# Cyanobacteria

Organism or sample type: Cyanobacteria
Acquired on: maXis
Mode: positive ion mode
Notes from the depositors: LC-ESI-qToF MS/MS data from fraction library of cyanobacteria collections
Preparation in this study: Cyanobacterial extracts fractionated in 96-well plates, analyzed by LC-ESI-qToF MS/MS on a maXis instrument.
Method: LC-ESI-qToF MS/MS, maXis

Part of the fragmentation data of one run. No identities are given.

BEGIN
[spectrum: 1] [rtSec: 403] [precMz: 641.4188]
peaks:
109.0682;19.1
145.1012;20.6
151.1599;17.1
155.0660;21.4
183.1020;17.9
198.9666;19.1
212.1589;19.8
235.0555;19.8
236.1703;17.5
239.2391;17.1
243.0856;21.8
277.1797;15.9
313.2771;73.0
314.1248;17.5
314.2885;22.2
321.1032;15.9
341.1780;19.8
345.1514;16.3
350.2045;17.5
367.2980;17.5
385.1432;75.8
386.1500;34.9
387.1482;15.9
388.1981;20.2
401.9167;15.9
495.2879;17.1
497.3062;100.0
498.3150;25.4
498.3658;22.2
538.8119;17.1
555.2441;17.9
586.2480;19.1
596.7877;18.7
638.3810;16.3
639.4078;50.4
639.5159;16.3
END

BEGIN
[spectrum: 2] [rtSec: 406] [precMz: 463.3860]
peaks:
101.0617;38.1
115.0397;58.9
124.1167;34.3
141.1673;41.1
145.0555;41.1
153.0525;85.1
153.1655;37.3
154.0588;37.3
155.0683;39.6
155.1834;33.6
172.0702;32.8
173.0163;39.6
173.0860;36.6
183.2069;39.6
187.0294;32.8
189.0740;57.5
190.0743;35.8
191.0922;80.6
199.0984;39.6
207.0887;72.4
225.1030;100.0
239.2787;41.1
267.0510;32.1
290.9583;32.8
291.1110;34.3
313.3158;53.8
337.1470;49.3
349.3223;32.8
363.2136;44.0
381.1578;34.3
386.7291;33.6
393.9070;37.3
409.3273;55.2
418.2056;50.8
425.1884;34.3
434.1967;33.6
END

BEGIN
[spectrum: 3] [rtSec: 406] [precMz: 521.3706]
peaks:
127.0353;35.0
132.1061;60.2
155.0719;48.6
169.0895;46.6
172.0676;42.7
199.0984;52.4
200.0992;37.9
215.0960;47.6
243.1118;35.0
245.0991;39.8
259.1570;39.8
306.2052;46.6
313.2742;45.6
353.2454;35.0
354.9490;39.8
354.9903;45.6
355.1590;52.4
381.1826;39.8
388.1547;50.5
407.1830;38.8
435.2251;39.8
440.7383;38.8
441.3082;50.5
453.1719;35.0
457.3330;48.6
469.1439;45.6
473.0392;39.8
473.2427;36.9
481.3366;68.0
481.9348;45.6
482.3237;36.9
495.3273;38.8
503.2652;36.9
518.8715;35.0
519.4100;100.0
519.4790;58.2
END

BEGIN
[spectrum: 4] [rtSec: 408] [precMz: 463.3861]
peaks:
97.0283;95.9
97.0997;45.9
115.0388;52.0
142.0661;44.9
145.0461;46.9
147.0659;49.0
151.0743;45.9
153.0553;85.7
155.1792;54.1
164.9855;50.0
178.1337;47.9
188.0650;43.9
189.1334;51.0
191.0929;47.9
193.0998;40.8
195.0735;47.9
199.0958;44.9
207.0892;42.8
225.0965;49.0
247.1095;41.8
297.2300;44.9
322.2809;58.1
342.3367;41.8
354.2374;61.2
365.3268;57.1
368.3360;41.8
370.1368;43.9
389.3280;44.9
398.7399;61.2
402.1242;54.1
405.7713;68.4
409.3293;100.0
417.2218;43.9
432.8129;46.9
442.8172;41.8
449.3815;42.8
END

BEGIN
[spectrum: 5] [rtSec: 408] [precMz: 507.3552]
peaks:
153.0765;85.3
168.9215;77.1
185.8938;70.5
188.9774;72.1
205.1378;59.0
215.9199;100.0
221.1378;67.2
271.3212;59.0
340.8730;75.4
351.6694;57.4
379.1834;67.2
383.2976;59.0
391.0927;62.3
399.3633;60.6
405.7834;59.0
437.1619;67.2
465.2864;60.6
467.2945;49.2
469.2736;60.6
487.3229;60.6
489.3059;78.7
499.7704;85.3
504.2711;73.8
504.3625;68.9
504.4251;70.5
504.7782;73.8
505.3641;47.5
END

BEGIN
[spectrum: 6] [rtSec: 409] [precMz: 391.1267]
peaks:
121.0658;45.1
149.0229;100.0
159.0797;52.8
167.0316;78.0
168.0412;38.5
169.0486;51.6
188.0817;68.1
195.1267;49.5
226.0203;58.3
230.9951;41.8
250.8303;61.6
272.1056;58.3
292.2264;49.5
295.2033;49.5
295.2990;45.1
301.8658;39.6
313.2725;39.6
315.2019;45.1
330.9801;42.9
339.1859;73.7
357.2592;38.5
360.6897;51.6
363.1995;52.8
364.6761;55.0
369.2079;55.0
370.1528;70.4
371.0338;40.7
371.2293;50.6
375.2197;48.4
375.2972;47.3
377.0252;58.3
388.9911;41.8
389.1835;51.6
389.2647;73.7
END

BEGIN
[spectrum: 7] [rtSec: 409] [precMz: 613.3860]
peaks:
97.1058;59.8
101.0268;55.4
115.9607;43.5
123.0376;48.9
151.0770;46.7
165.0932;48.9
182.0995;56.5
205.9655;46.7
226.9546;47.8
240.9187;58.7
248.9054;56.5
310.1566;44.6
313.2675;58.7
327.2010;42.4
333.1592;45.6
340.0146;55.4
342.8824;47.8
349.2228;46.7
386.8867;52.2
405.7039;47.8
411.3180;44.6
439.3329;55.4
450.7500;48.9
456.2456;52.2
476.2137;48.9
497.3066;100.0
498.3022;71.8
499.3267;45.6
513.7550;57.6
528.7273;50.0
535.3407;50.0
543.1122;42.4
584.8143;54.3
599.4069;52.2
610.3875;52.2
611.3624;50.0
END

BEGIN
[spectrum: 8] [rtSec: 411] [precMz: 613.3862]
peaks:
103.0408;28.6
134.9438;26.8
160.1180;23.8
182.7985;31.5
183.1134;35.7
221.2243;25.6
228.1494;30.4
239.2367;28.6
243.0924;38.1
244.1348;26.2
244.1819;24.4
313.2704;60.7
319.2067;24.4
320.1138;24.4
328.1161;29.8
333.1887;24.4
350.2987;26.2
357.1187;100.0
362.9345;37.5
371.2067;24.4
394.1771;26.2
432.0281;29.2
452.3191;28.0
457.3093;24.4
473.7165;31.0
478.2702;29.2
497.3086;43.4
531.8299;29.2
567.0807;28.0
576.0618;24.4
586.7943;29.2
588.3522;32.1
593.3919;25.6
610.3102;25.0
610.4012;29.8
611.3268;30.4
END

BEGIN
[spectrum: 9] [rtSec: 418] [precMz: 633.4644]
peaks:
121.1009;7.3
158.9717;18.4
159.0219;7.3
166.9853;6.6
179.9685;6.6
181.0993;8.8
215.0849;7.0
217.1823;8.2
220.0182;7.7
226.9492;7.5
253.2404;7.3
305.1797;6.5
309.2041;6.5
313.2443;8.5
313.2750;15.1
345.1890;7.1
349.1819;6.8
352.1776;6.6
363.9430;7.0
398.3235;6.6
401.2834;6.6
414.2164;6.6
432.1351;7.7
446.3925;6.8
449.9434;6.6
455.8589;8.0
467.2679;6.6
499.4022;7.8
500.3646;8.0
550.3419;6.5
553.1415;7.0
587.0924;7.1
594.9820;9.4
598.3015;8.2
621.3302;7.3
631.4040;100.0
END

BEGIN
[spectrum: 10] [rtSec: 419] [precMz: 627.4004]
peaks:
107.0888;24.5
132.0653;24.5
174.1387;27.0
196.1034;26.3
207.2152;27.5
210.0432;28.7
257.1021;27.0
257.1659;31.1
257.2521;31.1
259.1737;25.1
262.2321;27.5
265.0901;28.1
269.2380;24.5
292.2093;28.1
298.2434;35.3
314.2843;43.1
333.2137;24.5
345.3367;37.1
384.1285;44.9
395.3718;38.9
413.3742;100.0
432.3934;25.8
436.3560;26.3
437.3333;25.8
453.2881;28.7
469.7486;26.3
552.5988;30.5
575.2399;24.5
578.3412;29.3
582.3340;28.1
589.3799;25.8
607.2747;24.5
615.7877;25.1
624.4289;25.8
625.3536;31.1
625.4121;44.3
END

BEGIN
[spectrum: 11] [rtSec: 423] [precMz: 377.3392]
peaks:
95.0848;21.6
117.0664;25.0
140.9866;21.6
142.0788;39.2
145.1130;25.0
157.1015;100.0
159.1184;23.5
166.0656;21.1
169.1076;23.0
171.1205;26.0
174.9374;23.5
183.1166;22.5
197.0178;21.6
234.8296;29.4
239.0869;28.9
244.2089;22.5
249.0648;23.0
257.1269;23.5
260.2760;21.6
267.1648;22.1
269.2503;24.0
271.2128;24.0
277.0801;22.1
281.0021;24.0
301.1451;38.2
301.3259;25.5
313.2743;41.7
323.2100;27.9
328.2265;24.0
329.1608;25.0
341.2071;22.5
346.3016;21.6
351.8780;21.6
359.2202;22.1
375.2481;33.3
375.3073;84.3
END

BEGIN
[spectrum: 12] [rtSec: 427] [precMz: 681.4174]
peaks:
127.0445;41.6
137.1320;45.1
153.8778;36.3
166.0199;34.5
168.9399;53.1
203.0545;35.4
248.2089;38.9
250.8743;38.9
257.2520;46.0
269.2248;46.9
271.2135;35.4
280.2162;38.1
283.0043;43.4
288.1454;38.1
313.2777;52.2
314.3016;37.2
336.1985;39.8
345.1445;36.3
363.2941;41.6
367.8784;46.9
383.1580;36.3
394.8997;35.4
396.9823;37.2
399.1935;38.1
421.0883;51.3
425.1612;40.7
458.3133;40.7
474.1662;41.6
478.8571;46.9
479.0225;38.9
479.2247;42.5
480.3342;39.8
497.3133;100.0
531.2602;42.5
678.3978;35.4
679.3747;35.4
END

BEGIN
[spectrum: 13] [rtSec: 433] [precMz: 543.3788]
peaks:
121.1007;39.0
141.0695;46.7
215.1285;40.9
224.1573;43.8
229.0605;43.8
238.1868;48.6
245.0652;40.9
249.1155;45.7
272.9593;59.1
273.2651;43.8
276.1838;55.2
279.2343;49.5
286.2468;46.7
301.1606;43.8
329.1795;42.9
332.7522;41.9
335.2431;43.8
356.1577;55.2
394.2592;54.3
395.4849;45.7
413.1880;40.9
417.2100;42.9
421.2309;42.9
429.7142;46.7
431.3615;40.0
458.9564;51.4
459.7411;41.9
476.2435;50.5
484.1178;41.9
499.1927;40.0
512.2672;47.6
529.3611;40.0
539.8243;43.8
540.3792;43.8
541.2762;59.1
541.3085;100.0
END

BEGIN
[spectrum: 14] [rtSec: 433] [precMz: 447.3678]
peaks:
100.8747;8.0
119.0599;9.9
125.1329;13.2
131.0906;8.9
135.1169;10.3
145.1060;8.3
154.0530;10.3
157.0999;14.4
171.1232;7.8
173.0271;7.7
173.1358;15.0
175.1114;7.7
179.1071;9.6
201.0463;8.7
203.0912;7.8
223.2199;9.2
227.1492;8.7
281.1827;7.7
304.1757;10.3
318.2397;8.0
321.1071;9.0
323.2364;8.5
330.1730;8.3
349.7171;7.8
363.3051;100.0
363.3528;9.6
364.3071;53.0
365.2154;8.7
365.3192;11.3
367.2945;8.0
385.3317;10.1
399.3293;24.9
400.3223;8.7
411.3246;23.3
419.1712;8.2
423.9100;7.8
END

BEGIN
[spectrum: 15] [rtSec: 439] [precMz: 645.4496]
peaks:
123.0816;43.7
151.1426;46.9
153.0569;44.8
169.0898;47.9
175.0772;45.8
203.1764;51.0
226.9468;46.9
235.0314;55.2
249.9894;54.2
301.2574;54.2
304.1966;45.8
306.1709;56.3
306.9373;45.8
314.3073;66.6
349.1593;52.1
386.1704;50.0
387.2621;63.6
407.2520;47.9
429.9041;57.3
431.2955;49.0
456.7171;45.8
464.3217;52.1
467.7709;52.1
509.9462;47.9
558.2960;45.8
561.4833;44.8
566.3548;60.4
577.8337;54.2
597.3150;47.9
603.3586;54.2
610.4761;100.0
629.5002;51.0
632.4390;52.1
643.3036;50.0
643.3614;89.6
643.3992;71.9
END

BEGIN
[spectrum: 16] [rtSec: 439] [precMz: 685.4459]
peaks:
97.0331;16.0
133.0824;17.9
136.9221;19.4
153.0939;15.6
172.1096;15.6
187.0977;16.7
228.1249;16.4
277.1237;22.8
285.2008;20.9
300.2050;17.5
301.1400;18.2
313.2745;30.8
314.2873;18.6
324.2058;16.4
325.0914;18.2
406.2368;19.0
411.3055;15.6
413.6979;17.5
429.1773;24.7
463.8888;15.6
497.1810;18.6
497.3188;43.3
505.3572;19.4
521.7726;20.2
523.3682;17.5
539.2836;17.9
541.4066;16.4
547.3701;15.2
583.3471;17.9
605.4033;19.4
623.3201;16.4
626.2346;15.6
627.4102;17.5
670.5195;23.2
682.7704;16.4
683.4348;100.0
END

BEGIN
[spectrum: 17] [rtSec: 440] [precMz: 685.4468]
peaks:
147.0758;35.2
159.0745;32.4
169.0588;38.1
183.0645;45.3
185.0492;43.9
211.0980;33.1
223.1338;30.9
240.2704;37.4
243.0542;30.2
243.9390;34.5
245.1338;30.9
247.1379;33.8
258.0344;30.2
259.1287;37.4
279.2145;41.0
313.2746;61.9
315.2334;33.1
330.1659;31.7
333.2934;41.0
357.1310;30.2
389.2538;31.7
416.1866;30.2
427.3213;38.8
429.1717;100.0
430.1828;89.9
440.7559;47.5
453.4192;40.3
471.2071;35.2
497.3127;55.4
500.0646;30.2
504.3720;35.2
547.7634;33.1
559.4249;35.2
602.2352;33.1
663.8383;41.0
683.4321;84.9
END

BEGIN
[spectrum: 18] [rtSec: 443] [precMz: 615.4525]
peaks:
103.0426;62.7
134.9828;74.6
142.0734;58.2
200.9533;61.2
206.0339;64.2
211.1490;67.2
222.0444;58.2
239.9158;79.1
243.9422;61.2
256.2413;58.2
276.9251;64.2
287.2038;56.7
298.1986;55.2
300.9261;59.7
313.2662;100.0
315.1310;73.1
317.8460;58.2
329.2483;55.2
348.3011;71.6
359.1645;56.7
362.1724;56.7
379.2537;77.6
395.3703;64.2
395.4099;56.7
447.2419;70.2
496.3076;61.2
515.3254;55.2
529.2029;61.2
538.2632;85.1
570.4156;58.2
573.4181;56.7
574.1998;58.2
595.2341;58.2
605.9373;62.7
610.8156;82.1
613.3448;61.2
END

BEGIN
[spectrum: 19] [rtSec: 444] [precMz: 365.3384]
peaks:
95.0811;20.7
96.0888;19.2
141.0736;18.8
142.0761;24.4
149.0004;17.8
155.0896;20.7
157.1011;100.0
158.1062;32.4
158.9591;16.9
159.1152;66.2
160.1202;16.9
166.1686;24.4
169.1002;16.9
170.0823;21.1
182.1128;17.8
184.1241;24.4
208.2073;16.4
213.1574;23.0
225.1685;18.3
228.1130;21.6
237.1655;16.4
238.1658;20.2
273.2126;20.2
274.1837;21.1
286.3139;22.1
287.0217;18.3
287.3117;18.3
294.1784;22.5
319.2416;23.0
325.6693;21.1
326.6863;21.6
334.2058;21.1
337.1440;27.2
362.6913;26.3
363.1728;16.4
END

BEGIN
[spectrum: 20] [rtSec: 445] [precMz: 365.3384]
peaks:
95.0868;21.1
99.8580;9.8
109.0989;10.5
113.1240;10.5
124.1168;9.1
127.0780;9.1
129.0685;29.0
131.0882;9.8
138.1425;12.6
142.0775;43.6
157.1026;100.0
158.1039;9.1
158.9648;20.3
159.0869;8.9
159.1183;55.1
160.1181;26.6
185.0294;10.9
197.1294;10.9
207.2120;10.0
212.1503;11.8
221.2265;9.6
223.2019;12.6
225.1652;10.2
226.9482;13.3
227.1910;9.6
241.1993;12.4
245.0723;12.0
253.2029;9.4
273.2584;9.6
286.3122;28.8
295.2164;9.4
305.1618;20.9
309.2071;8.9
327.2039;12.9
343.2098;9.6
363.1627;9.1
END

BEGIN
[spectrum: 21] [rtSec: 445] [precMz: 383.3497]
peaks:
131.0887;11.9
133.1057;9.3
139.9797;9.7
143.0887;9.5
144.0924;11.4
145.1017;10.6
157.1057;15.3
158.9765;9.7
169.1030;9.3
172.1255;16.1
173.1333;13.1
181.1070;9.1
183.1153;16.7
185.1312;23.5
197.1335;26.9
211.1464;19.5
213.1647;25.6
214.1634;15.0
224.1631;9.3
225.1637;16.1
226.1622;13.4
235.2068;8.7
237.1667;8.9
239.1785;10.4
253.1038;8.7
253.1915;12.7
295.1477;9.3
296.9008;8.7
323.2733;12.9
340.6967;12.1
342.2079;10.0
363.2898;10.0
365.3203;100.0
366.3226;41.8
367.3241;16.9
369.9263;10.8
END

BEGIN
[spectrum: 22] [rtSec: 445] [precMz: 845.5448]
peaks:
185.1377;29.5
192.1085;34.2
195.1152;32.9
227.0501;30.2
264.1555;30.2
313.2733;71.8
319.0457;32.9
334.2126;32.9
349.2184;32.9
369.1519;32.2
370.1559;30.2
371.1891;40.3
375.2610;30.2
387.2148;34.9
400.7329;34.2
404.2337;28.9
410.3091;31.6
423.2545;32.2
423.3486;31.6
445.3326;33.6
451.3069;28.9
461.1539;33.6
497.3076;90.6
498.3090;90.6
539.2924;28.9
569.3297;63.7
583.3418;34.2
589.2662;100.0
590.2712;33.6
624.4057;28.9
628.4766;45.6
645.4619;45.6
662.4570;30.2
777.3849;30.9
777.5402;35.6
843.4844;34.2
END

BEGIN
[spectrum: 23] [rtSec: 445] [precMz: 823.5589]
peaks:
131.1064;10.2
157.0681;10.6
157.0999;10.6
159.0817;14.9
161.0966;14.7
169.0664;10.4
175.1085;13.1
183.0778;10.2
199.1126;18.7
201.0931;12.6
218.1212;10.9
221.0993;10.6
278.1545;10.6
295.1652;19.0
313.1789;14.5
313.2742;83.6
314.2774;19.0
387.2171;14.7
388.2257;14.5
531.3571;19.2
607.4335;16.5
625.4452;99.3
626.4493;34.6
627.4518;17.8
643.4529;100.0
644.4562;54.7
645.4585;11.8
646.4755;11.5
662.4660;12.0
663.4737;10.8
787.5074;24.2
788.5029;16.2
805.4999;30.3
806.5108;28.7
821.4948;15.6
821.5981;11.3
END

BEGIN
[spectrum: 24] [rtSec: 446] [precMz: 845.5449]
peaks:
96.0868;10.1
123.1281;9.2
226.9502;17.1
239.1273;9.2
243.0775;9.4
313.2764;25.5
314.2743;11.1
315.1053;27.9
367.1403;8.7
369.1528;19.3
371.1817;20.9
371.2403;8.8
381.2943;9.9
409.2982;11.8
428.2058;9.7
431.2378;9.7
441.1904;13.8
459.3485;14.3
475.3276;12.9
497.3073;100.0
498.3143;24.2
499.3127;13.8
515.2979;9.5
517.2283;8.7
569.3270;46.7
571.3298;14.1
589.2653;37.3
590.2534;13.8
623.3795;13.3
624.3843;8.7
625.3732;9.7
627.3801;8.8
643.4539;8.7
646.5170;9.0
663.4776;25.1
664.4827;10.3
END

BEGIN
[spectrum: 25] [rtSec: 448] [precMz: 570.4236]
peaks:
135.0823;55.9
143.0359;62.4
161.1366;45.5
163.1101;57.1
177.1316;66.2
221.1322;62.4
226.0672;100.0
233.1866;62.4
236.9695;45.5
247.2038;58.4
262.9253;80.5
265.1562;45.5
275.2623;48.1
278.0422;57.1
288.9160;59.7
290.1484;53.3
313.2703;94.8
318.2791;48.1
331.9654;45.5
333.1483;50.7
351.1814;61.0
362.9265;57.1
366.1023;50.7
411.3114;36.4
425.7847;48.1
430.9075;48.1
441.2994;46.8
486.1210;51.9
501.3383;49.3
503.2603;49.3
527.3053;49.3
552.3784;48.1
552.4304;51.9
554.8837;65.0
568.4523;59.7
END

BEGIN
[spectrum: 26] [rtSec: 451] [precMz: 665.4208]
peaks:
121.0659;57.6
129.0553;51.8
151.1480;47.1
195.1406;45.9
214.0707;49.4
239.2379;54.1
269.1826;45.9
297.2821;48.2
311.3036;73.0
313.2784;100.0
314.2771;50.6
345.2298;57.6
377.3344;58.8
387.2547;53.0
405.2433;73.0
409.1461;71.8
412.1620;48.2
430.2388;61.2
439.2455;58.8
448.2443;58.8
449.2206;64.7
454.3267;47.1
467.2810;48.2
485.3406;74.1
495.5945;48.2
497.3090;83.5
502.3640;47.1
503.3429;45.9
504.3323;50.6
574.0477;47.1
610.3981;48.2
645.4863;48.2
647.6366;50.6
661.3652;50.6
662.4760;45.9
663.4229;80.0
END

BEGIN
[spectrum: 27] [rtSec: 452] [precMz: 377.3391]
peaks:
112.0137;28.2
121.0985;23.9
135.1215;25.0
142.0757;23.9
150.1391;28.7
157.1013;100.0
158.1099;77.6
158.9998;31.9
159.1168;79.8
176.9911;27.1
177.0176;27.7
177.1632;25.5
184.9917;27.7
185.1351;23.9
197.1345;30.3
204.0934;25.5
209.1356;27.1
213.1657;28.2
219.0175;75.5
222.9465;30.3
225.1624;24.5
228.0137;25.0
237.0279;26.1
241.2057;31.4
251.1789;29.8
253.0154;25.0
274.1374;30.3
287.9493;26.1
302.6888;31.4
309.2213;30.3
316.2126;34.0
331.2368;24.5
335.6607;30.9
367.2792;24.5
375.1610;27.7
375.2530;60.6
END

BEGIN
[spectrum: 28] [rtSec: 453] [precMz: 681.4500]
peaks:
137.1342;9.6
147.0829;6.7
161.1010;6.2
173.1317;7.5
199.0903;7.3
215.0322;7.2
215.1401;6.4
239.2390;7.3
243.0757;7.5
255.9387;6.9
258.9140;6.4
261.1085;10.1
263.1251;8.2
264.9356;7.8
271.1641;8.6
281.0326;6.5
283.0308;6.9
287.2710;6.7
313.2693;11.3
324.2953;6.2
338.2115;7.8
387.2307;7.8
407.0592;8.0
423.1696;11.4
426.1743;6.9
430.1762;6.4
445.3249;6.2
497.3065;11.4
498.3158;6.7
593.4680;9.1
615.4196;10.8
616.4304;14.8
617.4211;8.8
637.4476;7.7
645.5005;10.4
679.3992;100.0
END

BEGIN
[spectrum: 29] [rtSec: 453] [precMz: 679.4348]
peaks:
109.0289;60.6
141.0697;40.1
145.1086;37.1
149.1316;32.6
150.1344;34.1
163.0847;34.8
163.1355;36.3
165.1144;40.1
173.0979;35.6
195.1405;43.2
199.0708;37.1
207.1035;33.3
214.1084;39.4
229.1450;52.2
263.1189;34.1
275.2688;37.1
277.1835;37.1
313.2733;88.6
314.9792;33.3
328.2923;33.3
399.2253;34.1
423.1678;47.0
434.1724;40.1
439.2368;34.8
473.2611;33.3
478.8440;34.1
497.3104;100.0
498.3142;65.1
516.3920;38.6
601.4202;37.1
608.5115;33.3
615.4178;67.4
642.1639;37.1
653.7573;36.3
677.3927;63.6
677.4653;56.8
END

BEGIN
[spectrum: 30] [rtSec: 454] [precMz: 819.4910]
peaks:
151.1038;21.6
184.0701;23.5
192.1088;21.6
223.1279;22.1
225.0670;22.1
226.9517;99.5
229.1239;22.5
239.2366;24.0
313.2699;51.0
315.1071;35.8
345.1279;58.3
349.2339;23.5
358.0191;23.0
370.8574;21.6
374.1176;24.5
388.1438;22.5
397.2281;22.1
428.1445;24.0
440.4219;24.0
464.2619;22.5
497.3065;100.0
498.3227;41.7
499.3165;22.5
522.2912;22.1
531.3932;27.5
545.3884;21.6
563.2062;31.4
637.3907;22.1
644.4525;24.0
653.3871;36.8
661.4738;23.5
733.3871;26.5
751.4214;22.5
775.4750;22.5
815.4984;24.5
816.5231;27.5
END
